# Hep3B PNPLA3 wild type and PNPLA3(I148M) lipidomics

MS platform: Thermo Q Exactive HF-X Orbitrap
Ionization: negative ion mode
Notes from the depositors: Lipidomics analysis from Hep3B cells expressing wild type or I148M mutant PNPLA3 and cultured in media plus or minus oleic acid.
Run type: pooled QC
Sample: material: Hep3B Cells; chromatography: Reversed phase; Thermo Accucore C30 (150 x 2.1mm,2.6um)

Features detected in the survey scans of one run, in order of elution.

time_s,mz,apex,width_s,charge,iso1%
807,629.481,4.2e4,6,-,-
808,1353.825,2.3e5,7,1,76
809,212.979,2.8e5,227,-,-
809,848.543,6.6e4,11,1,50
809,892.607,4.1e4,4,-,-
810,1030.704,1.5e5,7,1,75
810,214.402,5.7e4,11,-,-
811,904.620,1.4e5,6,1,53
812,704.523,1.8e5,8,1,38
813,906.622,1.5e5,14,1,51
813,860.560,8.8e4,6,-,-
813,655.496,7.2e4,10,1,55
813,723.487,6.2e4,7,-,-
813,1192.718,4.6e4,7,-,-
813,1078.725,5.1e4,7,-,-
813,786.611,4.2e4,8,-,-
814,1066.672,1.2e5,7,1,65
815,1251.794,1.1e5,6,1,76
815,862.558,1.1e5,14,1,63
815,674.513,9.7e4,7,1,44
815,486.997,4.3e4,61,-,-
816,824.542,1.9e5,14,-,-
816,610.542,7.3e4,6,-,-
817,568.531,2.0e5,6,1,39
817,941.612,7.7e4,6,1,68
817,892.531,5.5e4,12,1,45
817,906.538,4.8e4,8,-,-
817,928.531,4.3e4,4,-,-
817,1466.900,4.3e4,6,-,-
818,860.543,1.8e5,7,1,43
818,874.609,1.2e5,7,1,45
818,636.519,6.8e4,5,-,-
818,1244.749,4.9e4,5,1,83
818,784.587,4.5e4,9,-,-
818,687.522,4.3e4,8,-,-
819,841.646,2.0e5,21,1,54
819,898.515,1.7e5,7,1,45
819,825.547,9.3e4,13,-,-
819,992.582,5.9e4,23,-,-
819,1529.133,5.4e4,5,-,-
819,857.563,4.2e4,6,-,-
819,527.338,4.0e4,10,-,-
819,581.138,4.0e4,23,-,-
820,904.530,2.7e5,8,1,51
820,248.973,2.3e5,122,-,-
820,887.583,1.9e5,22,-,-
820,1464.893,1.4e5,6,1,83
820,972.519,9.6e4,10,-,-
820,913.598,7.6e4,20,-,-
820,768.941,6.9e4,7,1,49
820,1538.118,6.7e4,5,1,104
820,860.497,6.2e4,12,1,54
820,1034.487,5.9e4,7,-,-
820,762.385,5.6e4,7,-,-
820,774.802,5.6e4,6,-,-
820,768.151,5.5e4,7,-,-
820,1568.160,5.0e4,7,-,-
820,980.583,5.0e4,26,-,-
820,243.160,4.8e4,14,-,-
821,924.595,1.9e5,22,-,-
821,866.516,1.1e5,9,1,46
821,966.501,9.3e4,7,1,57
821,214.402,7.9e4,8,-,-
821,1542.147,6.2e4,8,-,-
822,852.516,6.8e4,10,1,70
822,1040.505,5.3e4,9,-,-
822,1004.690,4.3e4,7,-,-
823,886.581,3.4e5,25,-,-
823,772.570,7.9e4,9,-,-
823,948.549,6.8e4,15,1,54
823,950.609,6.7e4,18,1,51
823,973.521,6.5e4,9,-,-
823,955.569,5.9e4,22,-,-
823,295.228,4.5e4,48,-,-
823,941.555,4.0e4,9,-,-
823,912.596,1.3e5,22,-,-
824,808.577,6.8e4,8,-,-
825,925.599,1.2e5,32,1,37
825,1367.840,9.4e4,7,1,83
825,1022.553,5.7e4,23,1,61
825,637.505,5.2e4,13,-,-
826,249.964,2.4e5,56,-,-
826,903.599,1.2e5,7,1,59
826,954.568,9.6e4,23,-,-
826,681.511,8.7e4,8,1,39
826,749.500,8.1e4,7,-,-
826,888.581,6.3e4,18,1,68
826,967.570,4.0e4,22,-,-
827,1261.815,3.0e5,6,1,71
828,818.524,9.8e4,7,-,-
828,1180.758,6.3e4,7,1,65
828,886.520,6.3e4,7,-,-
828,815.634,6.0e4,11,-,-
828,210.884,4.3e4,22,-,-
828,1133.704,4.3e4,12,1,61
829,818.535,1.3e5,6,1,35
830,793.580,2.5e5,13,-,-
830,339.200,9.7e4,77,-,-
831,838.597,2.1e5,16,-,-
831,891.681,5.3e4,9,1,81
